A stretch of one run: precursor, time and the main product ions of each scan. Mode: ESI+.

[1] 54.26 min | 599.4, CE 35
top (above 60% of base peak)	509.4 583.4
high (25-60%)	508.4
mid (5-25%)	209.2 221.1 222.2 223.2 287.3 288.3 300.3 366.3 392.3 393.4 420.3 442.6 443.4 507.5 545.4 565.5 582.8
low (below 5%)	365.3 378.3

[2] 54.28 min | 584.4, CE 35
top (above 60% of base peak)	493.4 494.4
high (25-60%)	568.5
mid (5-25%)	221.3 222.2 223.2 379.2 380.4 427.5 428.3 492.3 506.2 550.5 567.7
low (below 5%)	276.3 366.3 378.3 426.5 432.4 433.4 480.5 512.4

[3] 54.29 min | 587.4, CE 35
top (above 60% of base peak)	494.5 495.5 569.5
high (25-60%)	493.6
mid (5-25%)	221.1 222.2 223.2 224.3 378.3 379.3 380.3 387.4 427.4 428.4 429.4 479.4 480.3 481.4 492.4 512.5 551.5 568.6

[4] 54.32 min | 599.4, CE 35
top (above 60% of base peak)	509.4 583.4
high (25-60%)	508.6
mid (5-25%)	221.1 222.2 223.2 365.3 366.2 378.4 379.3 442.3 507.8 521.4 565.4 582.8
low (below 5%)	287.2 391.6 392.4 393.5 491.5 527.4 545.1

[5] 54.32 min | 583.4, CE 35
top (above 60% of base peak)	491.3
high (25-60%)	565.4
mid (5-25%)	209.2 221.2 375.4 377.3 385.4 425.4 477.6 509.5 527.5 547.5
low (below 5%)	203.3 207.0 235.3 273.3 287.2 289.3 357.4 399.3 403.3 430.4

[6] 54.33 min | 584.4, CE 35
top (above 60% of base peak)	493.4 494.4
high (25-60%)	568.5
mid (5-25%)	221.2 222.2 223.2 372.2 377.6 379.3 426.2 427.4 428.3 480.4 492.2 550.4 567.7
low (below 5%)	210.2 366.4 376.8 380.4 433.4 479.5

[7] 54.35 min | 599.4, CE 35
top (above 60% of base peak)	509.4
high (25-60%)	508.3 582.8 583.5
mid (5-25%)	221.1 222.1 223.1 365.3 379.3 392.3 565.4
low (below 5%)	209.1 235.2 300.4 364.5 366.3 393.4 419.4 442.4 443.4 491.4 507.5

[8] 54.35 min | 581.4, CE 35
top (above 60% of base peak)	491.3 565.4
mid (5-25%)	209.1 221.2 261.2 375.4 377.2 385.4 399.3 425.3 477.4 509.4 547.4
low (below 5%)	207.2 249.3 275.3 301.3 331.4 349.3 357.4 361.2 527.4

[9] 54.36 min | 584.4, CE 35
top (above 60% of base peak)	493.4 494.4
high (25-60%)	568.4
mid (5-25%)	221.3 222.1 223.1 373.2 378.4 379.2 387.4 400.4 427.3 428.4 479.2 480.4 492.3 550.4 567.3
low (below 5%)	208.3 220.4 377.3 512.5

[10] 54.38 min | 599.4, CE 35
top (above 60% of base peak)	508.3
high (25-60%)	507.3 581.3 582.4
mid (5-25%)	221.1 222.2 377.3 391.4 392.4 441.3 442.3 563.5 564.4
low (below 5%)	207.2 209.3 237.2 287.2 364.4 365.3 378.2 490.4 520.2

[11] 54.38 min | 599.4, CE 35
top (above 60% of base peak)	509.4 583.4
high (25-60%)	508.4
mid (5-25%)	221.1 222.2 223.2 379.3 392.3 393.5 495.4 507.6 565.5 582.3
low (below 5%)	361.4 365.3 377.2 378.3 442.3 443.4 491.6 494.3 521.2

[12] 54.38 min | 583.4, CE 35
top (above 60% of base peak)	491.3 565.4
mid (5-25%)	209.2 221.1 247.1 375.4 377.3 385.5 425.4 477.4 509.5 527.3 547.4
low (below 5%)	261.3 285.1 287.2 301.3 357.2 359.4 389.3 399.4 415.3

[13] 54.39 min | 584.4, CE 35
top (above 60% of base peak)	492.5 566.5
high (25-60%)	371.3 491.5
mid (5-25%)	221.1 222.2 376.3 378.3 391.2 426.4 477.5 478.4 528.4 548.5 565.7 567.4
low (below 5%)	260.7 360.0 377.3 386.5 428.4 510.3

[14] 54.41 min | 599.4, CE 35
top (above 60% of base peak)	509.4 583.4
high (25-60%)	508.4
mid (5-25%)	209.3 221.2 222.3 365.3 378.4 379.4 393.3 443.3 507.6 527.3 565.5 582.8
low (below 5%)	223.2 360.4 366.3 442.4 495.3 545.5 547.5

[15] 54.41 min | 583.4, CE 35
top (above 60% of base peak)	491.4 565.4
mid (5-25%)	209.1 221.1 247.2 263.2 349.2 375.4 377.3 385.4 403.3 415.3 423.3 425.4 477.3 509.3 547.5
low (below 5%)	185.1 207.3 301.3 311.2 365.4

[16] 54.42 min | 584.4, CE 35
top (above 60% of base peak)	492.4
high (25-60%)	371.3 491.5 566.4
mid (5-25%)	221.2 222.3 376.1 378.3 400.5 425.3 426.4 478.4 510.3 548.4 567.3
low (below 5%)	195.2 207.2 220.5 273.2 403.4 444.5 542.5

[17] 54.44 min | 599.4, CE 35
top (above 60% of base peak)	509.5 583.5
high (25-60%)	508.5
mid (5-25%)	221.2 222.2 223.3 366.3 378.3 379.4 442.4 443.4 507.5 565.4 582.6
low (below 5%)	208.2 209.2 287.2 365.3 391.5 393.3 495.4 545.5

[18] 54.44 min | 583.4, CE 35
top (above 60% of base peak)	491.3 565.4
mid (5-25%)	207.2 209.2 221.2 235.3 247.2 249.4 261.2 311.2 357.3 359.3 365.2 375.4 377.4 385.5 403.3 415.4 425.4 477.4 483.4 547.6

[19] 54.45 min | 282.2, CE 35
top (above 60% of base peak)	134.1
high (25-60%)	211.1
mid (5-25%)	170.2 210.1
low (below 5%)	282.3

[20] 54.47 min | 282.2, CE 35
top (above 60% of base peak)	134.1
high (25-60%)	211.1
mid (5-25%)	170.2 210.3 282.4

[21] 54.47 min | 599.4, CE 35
top (above 60% of base peak)	509.3 583.5
high (25-60%)	508.3
mid (5-25%)	221.1 222.1 365.1 366.4 378.3 379.3 442.5 565.5 582.4
low (below 5%)	209.2 223.3 251.3 282.2 353.3 361.3 374.3 393.4 443.3 495.5

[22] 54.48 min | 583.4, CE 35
top (above 60% of base peak)	491.5 565.4
mid (5-25%)	207.1 209.2 221.2 261.2 275.3 287.4 357.3 375.4 377.3 399.3 403.5 415.3 425.3 429.4 490.9 509.4 525.4 527.5 541.5 547.4

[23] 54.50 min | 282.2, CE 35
top (above 60% of base peak)	134.1
high (25-60%)	211.2
mid (5-25%)	170.1 210.2
low (below 5%)	282.3

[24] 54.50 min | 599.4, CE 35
top (above 60% of base peak)	507.6 508.4 582.5
high (25-60%)	581.4
mid (5-25%)	209.2 221.1 222.2 233.4 281.0 365.3 377.3 391.3 392.4 441.4 442.4 506.9 520.3 563.5 564.4
low (below 5%)	237.3 247.3 364.3

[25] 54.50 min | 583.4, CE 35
top (above 60% of base peak)	491.4 565.4
mid (5-25%)	209.2 221.2 247.2 261.1 301.2 311.4 365.4 375.4 377.2 385.4 391.4 403.3 415.3 425.3 443.3 477.4 509.4 525.3 541.6 547.6

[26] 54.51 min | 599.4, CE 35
top (above 60% of base peak)	509.5 583.4
high (25-60%)	508.6
mid (5-25%)	221.1 222.2 223.3 282.3 366.3 378.4 392.3 443.4 507.7 565.4 582.5
low (below 5%)	209.3 248.3 353.3 379.3 393.4 442.4 491.4 521.3

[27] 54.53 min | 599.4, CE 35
top (above 60% of base peak)	507.4 508.3 581.4 582.4
mid (5-25%)	207.2 209.2 221.1 222.2 233.2 247.3 359.3 364.3 365.3 377.3 378.4 391.3 392.3 441.2 442.3 563.3 564.5
low (below 5%)	281.3

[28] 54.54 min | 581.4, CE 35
top (above 60% of base peak)	565.4
high (25-60%)	491.4
mid (5-25%)	209.1 221.2 235.3 261.3 275.2 287.4 299.2 357.1 375.5 377.3 385.3 391.4 403.3 415.4 425.3 509.5 525.3 527.5 541.4 547.6

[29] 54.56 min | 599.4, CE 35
top (above 60% of base peak)	508.3 582.5
high (25-60%)	507.3 581.4
mid (5-25%)	209.2 221.1 222.2 233.3 352.1 365.4 377.3 378.3 391.4 392.4 441.4 442.3 564.5
low (below 5%)	281.4 299.2 494.4 520.4 563.5

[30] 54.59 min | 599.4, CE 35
top (above 60% of base peak)	507.4 508.4 581.4 582.4
high (25-60%)	221.1
mid (5-25%)	203.1 207.2 209.1 222.1 233.1 299.3 364.3 365.3 373.4 377.1 391.4 419.4 441.3 442.4 494.3 563.4 564.4

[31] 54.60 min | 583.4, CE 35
top (above 60% of base peak)	565.4
high (25-60%)	491.3
mid (5-25%)	209.0 221.2 357.3 375.4 377.3 385.3 403.4 415.3 509.4 547.4
low (below 5%)	207.2 247.3 277.3 287.2 359.3 365.3 391.4 425.4 527.4 541.4

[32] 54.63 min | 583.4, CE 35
top (above 60% of base peak)	565.4
high (25-60%)	491.3
mid (5-25%)	221.1 375.3 403.4 547.4
low (below 5%)	203.2 209.2 247.2 275.4 287.3 357.3 365.4 385.4 397.4 415.3 425.2 477.4 509.4

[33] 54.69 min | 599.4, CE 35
top (above 60% of base peak)	507.4 508.4 581.5 582.5
high (25-60%)	221.2
mid (5-25%)	207.2 209.2 222.2 247.2 281.3 365.3 377.3 378.3 391.3 392.4 431.5 432.4 441.4 442.3 542.5 563.4 564.4

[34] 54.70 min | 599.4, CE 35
top (above 60% of base peak)	509.4 583.4
high (25-60%)	508.4
mid (5-25%)	221.1 222.2 365.3 375.2 378.4 379.3 392.3 393.4 419.3 443.3 565.4
low (below 5%)	209.2 223.3 300.3 312.4 415.4 491.4 495.4 506.9

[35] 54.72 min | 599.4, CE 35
top (above 60% of base peak)	507.4 508.3 581.4 582.4
high (25-60%)	221.2
mid (5-25%)	209.2 222.1 233.2 281.3 299.3 365.3 373.4 377.3 378.3 391.3 392.3 419.4 431.3 442.4 526.3 563.4 564.4

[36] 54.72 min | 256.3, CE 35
top (above 60% of base peak)	88.1 102.0
high (25-60%)	116.1 256.2
mid (5-25%)	83.1 97.0 100.2 114.1 130.1 135.3 144.2 158.1 172.2 186.3 200.2 214.3
low (below 5%)	74.0 93.0 95.1 107.1 111.2 228.3

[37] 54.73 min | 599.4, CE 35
top (above 60% of base peak)	509.4 583.4
high (25-60%)	508.4
mid (5-25%)	221.3 222.2 223.2 282.2 288.3 300.3 353.4 362.3 378.4 379.3 391.3 392.3 433.3 443.4 491.5 521.4 565.4 582.7
low (below 5%)	276.3

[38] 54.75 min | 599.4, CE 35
top (above 60% of base peak)	508.3 582.4
high (25-60%)	507.3 581.3
mid (5-25%)	209.2 221.1 222.2 233.2 247.2 281.2 299.4 365.3 374.3 377.3 378.3 391.4 392.3 432.3 441.2 542.4 544.4 564.4

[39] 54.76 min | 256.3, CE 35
top (above 60% of base peak)	88.1 102.0
high (25-60%)	116.1 256.3
mid (5-25%)	74.1 83.1 93.0 95.1 97.1 100.1 130.1 144.3 158.2 172.2 186.3 200.2 214.3
low (below 5%)	121.0 125.1 135.1 149.1 228.4

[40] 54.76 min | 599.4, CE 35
top (above 60% of base peak)	509.4 583.5
high (25-60%)	508.4 582.7
mid (5-25%)	209.2 221.1 222.2 223.2 236.4 281.4 300.4 353.3 377.3 378.3 379.3 393.4 419.5 433.4 443.4 491.4 543.5 565.4

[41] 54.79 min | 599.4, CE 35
top (above 60% of base peak)	508.4 582.5
high (25-60%)	221.2 507.3 581.4
mid (5-25%)	207.1 209.3 222.2 281.2 299.4 364.4 365.4 373.4 377.1 378.2 391.3 392.4 432.4 442.4 542.4 563.4 564.4

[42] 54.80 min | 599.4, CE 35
top (above 60% of base peak)	583.4
high (25-60%)	508.6 509.4
mid (5-25%)	221.1 222.2 300.4 366.3 393.4 433.5 491.5 507.5 543.6 565.4
low (below 5%)	207.1 210.1 223.2 286.4 287.3 313.3 378.4 391.3 392.4

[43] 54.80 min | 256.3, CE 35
top (above 60% of base peak)	88.0 102.1
high (25-60%)	116.2 256.3
mid (5-25%)	81.0 83.1 85.1 95.1 97.1 100.1 111.0 114.1 130.2 135.2 144.1 158.2 172.2 186.2 200.2 214.4
low (below 5%)	74.1 109.1

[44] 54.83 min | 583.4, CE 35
top (above 60% of base peak)	565.4
mid (5-25%)	221.1 375.3 403.3 491.5 547.3
low (below 5%)	357.3

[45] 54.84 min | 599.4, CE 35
top (above 60% of base peak)	509.4 583.5
high (25-60%)	508.5 565.5
mid (5-25%)	221.1 222.2 223.1 288.3 291.3 353.4 365.3 366.4 379.4 391.4 392.6 419.3 433.4 443.4 491.4 507.4 543.4 582.9

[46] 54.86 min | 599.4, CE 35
top (above 60% of base peak)	508.4 581.5 582.5
high (25-60%)	221.1 507.3
mid (5-25%)	207.1 209.3 222.2 233.2 365.3 377.3 378.3 391.3 392.4 417.3 431.3 432.4 442.2 494.4 542.4 563.4 564.4

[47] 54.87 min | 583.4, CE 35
top (above 60% of base peak)	565.4
mid (5-25%)	221.2 357.3 375.4 403.2 491.3 547.6
low (below 5%)	209.2

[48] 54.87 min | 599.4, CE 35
top (above 60% of base peak)	509.5 583.5
high (25-60%)	508.4
mid (5-25%)	210.1 221.2 222.3 223.1 300.2 352.4 377.3 378.3 379.4 507.4 520.9 543.4 565.4 582.7
low (below 5%)	181.1 366.1 393.3 443.4 521.5

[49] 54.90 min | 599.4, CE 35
top (above 60% of base peak)	507.4 508.4 581.4 582.5
high (25-60%)	221.1
mid (5-25%)	209.2 222.1 233.2 247.3 287.3 299.4 365.3 373.5 377.3 378.3 391.4 417.3 441.3 442.3 542.4 563.4 564.4

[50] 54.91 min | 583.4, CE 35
top (above 60% of base peak)	565.3
mid (5-25%)	221.1 357.4 375.3 403.5 491.4 547.4
low (below 5%)	297.3 385.4 509.4

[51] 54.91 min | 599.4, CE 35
top (above 60% of base peak)	509.4 583.5
high (25-60%)	508.3
mid (5-25%)	211.2 221.1 222.2 223.1 234.2 238.3 247.3 259.2 287.3 300.5 378.4 379.4 392.4 433.4 507.5 521.3 543.5 565.5 582.7

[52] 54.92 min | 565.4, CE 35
top (above 60% of base peak)	221.2 547.4
high (25-60%)	357.4 385.3 473.3 485.3
mid (5-25%)	165.1 185.2 209.2 211.3 223.3 233.3 253.3 263.3 265.3 277.3 287.3 289.2 329.3 331.3 491.4 509.3

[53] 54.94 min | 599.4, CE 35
top (above 60% of base peak)	508.3 582.4
high (25-60%)	221.2 507.4 581.5
mid (5-25%)	181.2 209.2 222.3 233.3 285.3 287.4 299.2 365.2 377.2 378.4 391.5 392.3 441.6 490.5 542.3 563.4 564.5

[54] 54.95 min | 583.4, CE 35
top (above 60% of base peak)	565.3
mid (5-25%)	221.2 375.3 403.4 491.4 547.4
low (below 5%)	203.2 207.3 209.2 277.3 385.4 509.3

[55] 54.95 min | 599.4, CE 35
top (above 60% of base peak)	509.4 583.4
high (25-60%)	508.5
mid (5-25%)	208.2 221.2 222.3 287.2 300.3 312.3 353.4 366.2 378.4 379.5 392.2 393.4 495.3 507.3 520.8 521.5 543.5 565.3 582.6

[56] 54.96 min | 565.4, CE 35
top (above 60% of base peak)	547.4
high (25-60%)	221.2 357.4 385.4 473.4 485.3
mid (5-25%)	173.3 195.0 209.2 211.3 223.3 235.2 261.3 265.3 277.3 289.4 301.4 329.4 365.3 509.2 529.2 550.5

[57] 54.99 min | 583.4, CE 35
top (above 60% of base peak)	565.5
high (25-60%)	491.3
mid (5-25%)	221.1 247.3 283.2 357.3 375.4 403.4 425.3 547.5 564.8
low (below 5%)	203.1 209.2 235.3 261.3 275.2 365.4 377.2 379.4 399.3 503.5 509.3

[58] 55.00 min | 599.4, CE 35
top (above 60% of base peak)	509.4 583.5
high (25-60%)	508.5
mid (5-25%)	221.2 222.2 223.3 287.4 300.3 352.2 353.3 365.3 366.3 378.3 379.2 392.2 393.4 442.5 507.7 521.4 564.7 565.4 582.7

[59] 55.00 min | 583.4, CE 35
top (above 60% of base peak)	492.3 566.4
mid (5-25%)	221.0 265.3 357.3 365.3 371.2 376.4 404.4 416.4 426.5 478.2 491.3 504.4 510.5 548.4 565.7 567.3
low (below 5%)	222.4 332.2 375.5 399.9

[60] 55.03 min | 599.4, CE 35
top (above 60% of base peak)	508.5
high (25-60%)	507.3 581.5 582.5
mid (5-25%)	221.2 222.2 365.3 377.3 378.4 391.4 442.3 520.3 563.6 564.6
low (below 5%)	209.2 233.2 237.3 299.3 352.3 441.2 490.4 494.4

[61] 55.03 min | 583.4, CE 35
top (above 60% of base peak)	491.4 565.5
mid (5-25%)	209.2 221.1 287.3 301.3 349.2 357.4 375.3 377.3 385.3 403.3 425.4 509.5 527.3 547.5 564.9
low (below 5%)	275.3 311.2 359.2 373.3 477.5

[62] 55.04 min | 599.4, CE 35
top (above 60% of base peak)	509.4 583.5
high (25-60%)	508.5
mid (5-25%)	221.2 222.1 223.3 287.2 353.3 366.4 378.3 379.3 391.4 433.5 442.4 443.3 455.3 495.5 507.3 521.4 527.3 565.4 582.5

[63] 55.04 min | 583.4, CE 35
top (above 60% of base peak)	492.4 566.4
high (25-60%)	565.6
mid (5-25%)	209.3 220.5 221.2 222.2 249.4 365.4 371.3 375.4 376.4 378.3 404.4 416.1 426.4 478.4 491.3 510.4 528.5 548.4 567.2

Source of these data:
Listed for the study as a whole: Physcomitrium patens, blank sample
Acquired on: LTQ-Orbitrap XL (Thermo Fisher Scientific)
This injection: tissue: gametophore; treatment: 15N treatment; strain: Gransden; organism: Physcomitrium patens
Project: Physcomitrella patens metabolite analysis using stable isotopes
